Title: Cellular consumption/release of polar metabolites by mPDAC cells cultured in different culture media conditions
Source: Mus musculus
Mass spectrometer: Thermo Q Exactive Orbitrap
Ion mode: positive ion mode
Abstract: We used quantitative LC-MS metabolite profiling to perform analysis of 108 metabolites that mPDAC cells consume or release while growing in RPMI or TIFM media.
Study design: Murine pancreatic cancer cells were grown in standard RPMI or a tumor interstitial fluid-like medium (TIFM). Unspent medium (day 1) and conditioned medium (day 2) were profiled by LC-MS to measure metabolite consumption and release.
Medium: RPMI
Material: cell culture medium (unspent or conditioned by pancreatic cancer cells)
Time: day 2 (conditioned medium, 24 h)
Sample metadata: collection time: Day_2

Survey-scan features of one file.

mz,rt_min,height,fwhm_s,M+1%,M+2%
315.159,7.71,1.7e5,11,-,-
204.107,7.71,1.6e5,11,-,-
213.124,7.71,1.1e5,43,-,-
159.493,7.71,1.0e5,13,-,-
288.204,7.71,8.1e4,18,-,-
140.119,7.71,7.1e4,18,-,-
268.015,7.71,7.1e4,17,-,-
85.205,7.71,6.9e4,10,-,-
208.134,7.71,6.9e4,11,-,-
141.667,7.71,6.9e4,10,-,-
126.075,7.71,6.5e4,12,-,-
121.901,7.71,6.4e4,13,-,-
227.114,7.71,6.1e4,20,-,-
117.451,7.71,5.8e4,8,-,-
150.225,7.71,5.2e4,14,-,-
156.139,7.71,4.9e4,10,-,-
96.145,7.71,4.6e4,11,-,-
118.090,7.73,6.4e5,12,11,81
196.064,7.73,1.7e5,14,-,-
357.222,7.73,9.8e4,14,-,-
220.134,7.73,9.4e4,30,-,-
115.123,7.73,9.2e4,17,-,-
356.101,7.73,9.1e4,10,-,-
165.625,7.73,8.2e4,8,-,-
197.555,7.73,7.6e4,12,-,-
125.108,7.73,7.3e4,23,-,-
173.117,7.73,6.4e4,40,-,-
214.108,7.75,3.8e5,13,-,-
300.244,7.75,1.3e5,22,-,-
76.076,7.75,9.6e4,23,-,-
74.615,7.75,9.1e4,5,-,-
70.064,7.75,8.3e4,18,-,-
159.612,7.75,8.2e4,11,-,-
384.585,7.75,8.1e4,16,-,-
196.081,7.75,7.3e4,44,-,-
303.124,7.75,6.8e4,7,-,-
411.561,7.75,6.2e4,18,-,-
129.530,7.75,5.8e4,6,-,-
72.399,7.75,5.5e4,7,-,-
104.427,7.75,5.2e4,12,-,-
382.098,7.77,2.0e5,11,-,-
145.098,7.77,1.8e5,31,-,-
638.224,7.77,1.6e5,11,-,-
322.088,7.77,1.5e5,11,-,-
224.129,7.77,1.2e5,23,-,-
213.143,7.77,7.6e4,7,-,-
383.218,7.77,6.0e4,8,-,-
231.124,7.77,5.6e4,8,-,-
278.168,7.79,2.8e5,8,-,-
753.793,7.79,9.4e4,8,-,-
292.118,7.79,7.1e4,8,-,-
134.091,7.79,7.1e4,10,-,-
392.288,7.79,6.0e4,7,-,-
128.071,7.81,2.0e5,23,-,-
158.097,7.81,9.4e4,11,-,-
89.071,7.81,8.6e4,14,-,-
152.102,7.83,3.3e5,12,-,-
132.067,7.83,2.7e5,13,-,-
155.107,7.83,1.0e5,22,-,-
102.128,7.83,8.8e4,6,-,-
127.050,7.85,2.3e5,13,-,-
197.054,7.85,1.2e5,7,-,-
199.145,7.85,1.1e5,29,-,-
103.087,7.85,8.2e4,69,-,-
175.072,7.87,2.4e5,11,-,-
216.123,7.87,2.2e5,11,-,-
257.125,7.87,2.0e5,19,-,-
145.061,7.87,1.8e5,12,-,-
267.159,7.87,1.7e5,11,-,-
221.093,7.87,1.6e5,10,-,-
354.337,7.87,9.1e4,24,-,-
400.888,7.89,1.8e5,43,-,-
136.097,7.89,9.2e4,69,-,-
122.093,7.91,2.3e5,13,-,-
165.105,7.91,2.0e5,8,-,-
130.087,7.91,1.8e5,29,-,-
139.018,7.93,1.8e5,10,-,-
90.042,7.93,8.6e4,8,-,-
212.140,7.95,5.6e5,181,-,-
194.048,7.95,4.3e5,12,-,-
182.112,7.95,4.3e5,12,-,-
350.419,7.95,2.6e5,20,-,-
553.870,7.95,2.4e5,6,-,-
335.059,7.95,2.4e5,6,-,-
177.070,7.95,1.8e5,25,-,-
213.094,7.95,1.4e5,26,-,-
74.852,7.95,1.1e5,18,-,-
78.775,7.95,8.5e4,5,-,-
121.079,7.97,4.0e5,12,-,-
106.086,7.97,3.6e5,50,-,-
136.106,7.97,2.9e5,13,-,-
142.134,7.97,2.8e5,58,-,-
143.082,7.97,2.3e5,21,-,-
753.779,7.97,2.2e5,17,-,-
133.073,7.97,2.1e5,14,-,-
85.195,7.97,2.0e5,13,-,-
184.731,7.97,1.8e5,17,-,-
90.092,7.97,1.6e5,43,-,-
162.562,7.97,1.5e5,17,-,-
74.218,7.97,1.4e5,11,-,-
74.213,7.97,1.2e5,18,-,-
78.099,7.97,1.1e5,6,-,-
159.555,7.99,5.1e5,13,-,-
121.068,7.99,3.5e5,12,-,-
160.035,7.99,2.9e5,10,-,-
226.149,7.99,2.5e5,23,-,-
188.445,7.99,2.2e5,13,-,-
453.406,7.99,2.2e5,18,-,-
464.192,7.99,2.1e5,6,-,-
586.854,7.99,2.0e5,14,-,-
216.327,7.99,1.8e5,20,-,-
74.215,7.99,1.6e5,10,-,-
85.174,7.99,1.5e5,8,-,-
88.810,7.99,1.4e5,12,-,-
155.739,7.99,1.1e5,19,-,-
93.454,7.99,9.5e4,17,-,-
354.203,8.01,4.8e5,13,-,-
159.614,8.01,2.9e5,13,-,-
245.125,8.01,2.8e5,18,-,-
104.427,8.01,2.0e5,12,-,-
301.950,8.01,2.0e5,17,-,-
146.713,8.01,1.9e5,15,-,-
115.618,8.01,1.8e5,11,-,-
199.065,8.01,1.7e5,9,-,-
192.272,8.01,1.7e5,20,-,-
411.559,8.01,1.7e5,15,-,-
93.019,8.01,1.6e5,7,-,-
360.180,8.01,1.6e5,21,-,-
221.040,8.01,1.6e5,21,-,-
94.785,8.01,1.5e5,15,-,-
85.203,8.01,1.4e5,14,-,-
86.032,8.01,1.4e5,15,-,-
109.254,8.01,1.3e5,18,-,-
320.607,8.01,1.3e5,22,-,-
81.207,8.01,1.2e5,22,-,-
74.539,8.01,1.1e5,15,-,-
185.093,8.03,3.5e5,72,-,-
335.088,8.03,3.0e5,7,-,-
159.494,8.03,2.8e5,15,-,-
301.286,8.03,2.5e5,12,-,-
523.455,8.03,2.3e5,12,-,-
523.467,8.03,2.2e5,21,-,-
294.445,8.03,2.2e5,19,-,-
250.888,8.03,2.2e5,18,-,-
111.360,8.03,2.0e5,16,-,-
89.217,8.03,1.9e5,14,-,-
79.115,8.03,1.9e5,14,-,-
98.790,8.03,1.9e5,8,-,-
211.764,8.03,1.9e5,18,-,-
384.585,8.03,1.8e5,13,-,-
197.556,8.03,1.8e5,14,-,-
271.362,8.03,1.7e5,18,-,-
129.066,8.03,1.7e5,25,-,-
165.625,8.03,1.7e5,17,-,-
97.533,8.03,1.6e5,13,-,-
98.002,8.03,1.5e5,13,-,-
168.775,8.03,1.5e5,22,-,-
309.148,8.03,1.4e5,9,-,-
176.483,8.03,1.4e5,22,-,-
96.144,8.03,1.3e5,9,-,-
98.819,8.03,1.3e5,12,-,-
173.117,8.03,1.2e5,21,-,-
71.804,8.03,1.2e5,12,-,-
85.192,8.03,1.2e5,14,-,-
332.176,8.05,5.9e5,11,-,-
92.482,8.05,2.3e5,18,-,-
469.812,8.05,2.2e5,20,-,-
232.648,8.05,2.1e5,16,-,-
256.782,8.05,2.0e5,14,-,-
98.800,8.05,2.0e5,7,-,-
264.963,8.05,1.8e5,18,-,-
287.220,8.05,1.7e5,18,-,-
152.946,8.05,1.7e5,15,-,-
149.337,8.05,1.7e5,18,-,-
359.220,8.05,1.6e5,17,-,-
168.777,8.05,1.6e5,9,-,-
73.075,8.05,1.5e5,17,-,-
91.725,8.05,1.4e5,15,-,-
99.431,8.05,1.3e5,20,-,-
237.908,8.05,1.2e5,14,-,-
120.102,8.07,6.1e5,86,-,-
121.076,8.07,5.4e5,13,-,-
121.102,8.07,5.2e5,7,-,-
159.552,8.07,4.8e5,9,-,-
158.101,8.07,4.3e5,18,-,-
333.170,8.07,3.2e5,8,-,-
662.515,8.07,3.0e5,20,-,-
638.206,8.07,2.7e5,15,-,-
424.002,8.07,2.5e5,22,-,-
245.197,8.07,1.8e5,19,-,-
186.096,8.07,1.8e5,7,-,-
128.709,8.07,1.8e5,17,-,-
119.963,8.07,1.7e5,15,-,-
86.420,8.07,1.6e5,17,-,-
81.562,8.07,1.5e5,20,-,-
312.404,8.07,1.4e5,12,-,-
98.809,8.07,1.3e5,7,-,-
201.665,8.07,1.2e5,13,-,-
205.906,8.07,1.2e5,12,-,-
90.458,8.07,1.1e5,19,-,-
109.809,8.09,1.7e5,9,-,-
85.187,8.09,1.6e5,11,-,-
144.157,8.09,1.4e5,20,-,-
129.102,8.09,1.4e5,9,-,-
88.810,8.09,1.4e5,9,-,-
216.329,8.09,1.4e5,14,-,-
437.231,8.11,4.5e5,7,-,-
189.124,8.11,3.0e5,18,-,-
123.103,8.11,1.6e5,6,-,-
159.495,8.11,1.6e5,8,-,-
471.102,8.11,1.4e5,16,-,-
444.239,8.11,1.4e5,11,-,-
443.244,8.13,6.4e5,8,-,-
287.153,8.13,3.4e5,11,-,-
166.108,8.13,3.0e5,128,-,-
287.143,8.13,1.7e5,6,-,-
87.603,8.13,9.4e4,7,-,-
527.098,8.15,3.7e5,13,-,-
338.191,8.15,2.0e5,11,-,-
400.245,8.15,1.9e5,59,-,-
219.133,8.15,1.8e5,9,-,-
504.266,8.15,1.7e5,9,-,-
613.193,8.15,1.7e5,8,-,-
526.192,8.15,1.4e5,8,-,-
167.121,8.15,1.3e5,13,-,-
692.167,8.15,1.3e5,11,-,-
399.149,8.15,1.1e5,9,-,-
367.129,8.17,5.4e5,12,-,-
443.168,8.17,3.9e5,15,-,-
182.073,8.17,3.3e5,6,-,-
305.153,8.17,3.2e5,9,-,-
193.095,8.17,3.0e5,14,-,-
214.100,8.17,2.8e5,16,-,-
216.067,8.17,2.7e5,16,-,-
104.061,8.17,2.3e5,9,-,-
145.098,8.17,2.1e5,50,-,-
273.091,8.17,2.0e5,7,-,-
614.190,8.17,2.0e5,11,-,-
230.140,8.17,1.8e5,16,-,-
201.087,8.17,1.5e5,73,-,-
555.238,8.17,1.5e5,11,-,-
139.018,8.17,1.5e5,54,-,-
213.094,8.17,1.5e5,19,-,-
184.089,8.17,1.4e5,14,-,-
337.148,8.17,1.3e5,13,-,-
322.168,8.19,6.1e5,12,-,-
556.234,8.19,4.8e5,13,-,-
667.302,8.19,4.6e5,9,-,-
343.147,8.19,3.7e5,8,-,-
675.287,8.19,3.2e5,9,-,-
674.290,8.19,2.5e5,8,-,-
182.089,8.19,2.4e5,13,-,-
666.306,8.19,2.3e5,6,-,-
366.187,8.19,2.1e5,14,-,-
603.161,8.19,1.8e5,9,-,-
508.223,8.19,1.8e5,8,-,-
177.116,8.19,1.6e5,9,-,-
236.073,8.19,1.6e5,18,-,-
335.068,8.19,1.5e5,6,-,-
234.134,8.19,7.9e4,20,-,-
74.198,8.19,6.6e4,13,-,-
140.082,8.21,4.7e5,13,-,-
505.262,8.21,3.8e5,11,-,-
448.124,8.21,3.6e5,13,-,-
250.052,8.21,2.9e5,15,-,-
119.049,8.21,2.9e5,13,-,-
503.242,8.21,2.8e5,11,-,-
423.124,8.21,2.5e5,13,-,-
205.128,8.21,2.0e5,13,-,-
285.048,8.21,1.7e5,13,-,-
227.133,8.21,1.7e5,11,-,-
206.082,8.21,1.7e5,13,-,-
164.071,8.21,1.4e5,13,-,-
188.071,8.21,1.2e5,11,-,-
394.353,8.21,1.1e5,13,-,-
212.081,8.21,9.7e4,15,-,-
281.090,8.21,9.4e4,11,-,-
80.392,8.21,8.8e4,8,-,-
525.195,8.21,8.8e4,5,-,-
142.087,8.21,8.1e4,17,-,-
99.056,8.23,3.8e5,59,-,-
337.160,8.23,3.5e5,13,-,-
170.093,8.23,3.1e5,13,-,-
360.124,8.23,2.6e5,9,-,-
164.101,8.23,2.2e5,18,-,-
357.071,8.23,2.1e5,16,-,-
163.098,8.23,2.1e5,14,-,-
391.163,8.23,1.9e5,13,-,-
195.088,8.23,1.7e5,16,-,-
313.177,8.23,1.7e5,61,-,-
608.213,8.23,1.4e5,6,-,-
181.109,8.23,1.4e5,11,-,-
144.103,8.23,1.1e5,14,-,-
244.056,8.23,9.7e4,9,-,-
438.379,8.23,9.2e4,15,-,-
196.081,8.23,8.5e4,8,-,-
865.334,8.23,8.5e4,11,-,-
283.052,8.25,5.3e5,16,-,-
278.097,8.25,4.3e5,19,-,-
426.228,8.25,3.0e5,16,-,-
226.046,8.25,2.7e5,21,-,-
183.078,8.25,2.2e5,14,-,-
262.067,8.25,1.8e5,14,-,-
180.081,8.25,1.8e5,9,-,-
215.095,8.25,1.3e5,17,-,-
262.125,8.25,1.1e5,9,-,-
204.064,8.25,9.0e4,9,-,-
353.125,8.25,7.9e4,13,-,-
341.048,8.25,7.1e4,8,-,-
291.168,8.26,5.2e5,19,-,-
393.170,8.26,2.4e5,14,-,-
212.105,8.26,2.1e5,19,-,-
302.148,8.26,1.4e5,13,-,-
163.054,8.26,1.1e5,44,-,-
103.087,8.26,1.1e5,7,-,-
443.141,8.26,9.7e4,12,-,-
330.179,8.26,9.5e4,9,-,-
301.286,8.26,8.8e4,35,-,-
240.171,8.26,7.3e4,7,-,-
206.176,8.26,7.2e4,8,-,-
107.049,8.26,7.2e4,14,-,-
210.088,8.26,7.0e4,10,-,-
208.134,8.26,5.6e4,46,-,-
362.026,8.28,4.9e5,27,-,-
275.104,8.28,2.6e5,13,30,-
212.106,8.28,2.3e5,17,-,-
495.137,8.28,9.9e4,12,-,-
130.984,8.28,6.7e4,9,-,-
103.567,8.28,6.4e4,8,-,-
541.360,8.28,6.3e4,7,-,-
189.149,8.28,6.1e4,12,-,-
278.090,8.28,5.5e4,5,-,-
261.122,8.30,5.1e5,52,-,-
148.097,8.30,3.3e5,55,-,-
346.140,8.30,2.6e5,14,-,-
212.087,8.30,2.1e5,14,-,-
367.119,8.30,1.1e5,7,-,-
251.118,8.30,8.8e4,7,-,-
260.198,8.30,8.3e4,10,-,-
300.244,8.30,8.2e4,13,-,-
162.077,8.30,7.9e4,48,-,-
173.117,8.30,7.7e4,8,-,-
213.124,8.30,6.4e4,32,-,-
340.350,8.30,6.2e4,19,-,-
213.143,8.30,5.4e4,42,-,-
335.158,8.30,5.2e4,26,-,-
305.177,8.32,3.9e5,17,-,-
267.119,8.32,3.5e5,12,-,-
258.052,8.32,3.3e5,18,-,-
315.159,8.32,2.9e5,19,-,-
249.137,8.32,1.5e5,10,-,-
361.030,8.32,1.2e5,12,-,-
288.204,8.32,1.2e5,17,-,-
117.068,8.32,1.0e5,5,-,-
197.054,8.32,9.1e4,7,-,-
148.048,8.32,8.4e4,14,-,-
131.163,8.32,8.3e4,66,-,-
252.155,8.32,8.0e4,10,-,-
168.069,8.32,7.4e4,30,-,-
305.034,8.32,6.9e4,12,-,-
420.214,8.32,5.4e4,10,-,-
170.112,8.32,4.8e4,7,-,-
250.140,8.34,2.4e5,12,-,-
384.008,8.34,9.9e4,13,-,-
294.156,8.34,8.7e4,25,-,-
298.177,8.34,8.3e4,16,-,-
130.060,8.34,8.2e4,11,-,-
405.200,8.34,7.7e4,32,-,-
616.177,8.34,5.5e4,28,-,-
247.167,8.34,4.8e4,35,-,-
167.082,8.34,4.5e4,13,-,-
86.060,8.36,3.5e5,49,-,-
224.133,8.36,6.5e4,12,-,-
170.118,8.36,6.5e4,49,-,-
105.068,8.36,5.9e4,11,-,-
204.087,8.36,5.7e4,17,-,-
128.082,8.36,4.9e4,43,-,-
245.150,8.38,7.2e4,43,-,-
84.064,8.38,6.5e4,46,-,-
226.141,8.40,1.2e5,19,-,-
300.203,8.40,5.5e4,14,-,-
424.364,8.40,5.1e4,40,-,-
391.962,8.40,5.1e4,37,-,-
135.067,8.42,4.4e4,11,-,-
237.137,8.44,5.9e4,22,-,-
257.125,8.44,5.4e4,11,-,-
292.153,8.44,5.1e4,12,-,-
272.182,8.44,4.8e4,16,-,-
103.956,8.44,4.8e4,11,-,-
162.113,8.46,6.5e5,12,6,-
282.119,8.46,1.3e5,11,-,-
264.167,8.46,5.5e4,13,-,-
105.068,8.46,5.1e4,6,-,-
384.158,8.48,2.5e5,14,-,-
196.119,8.48,7.6e4,11,-,-
217.119,8.48,7.5e4,52,-,-
181.100,8.48,7.2e4,13,-,-
251.076,8.48,6.0e4,10,-,-
174.113,8.48,5.9e4,45,-,-
316.189,8.48,5.3e4,37,-,-
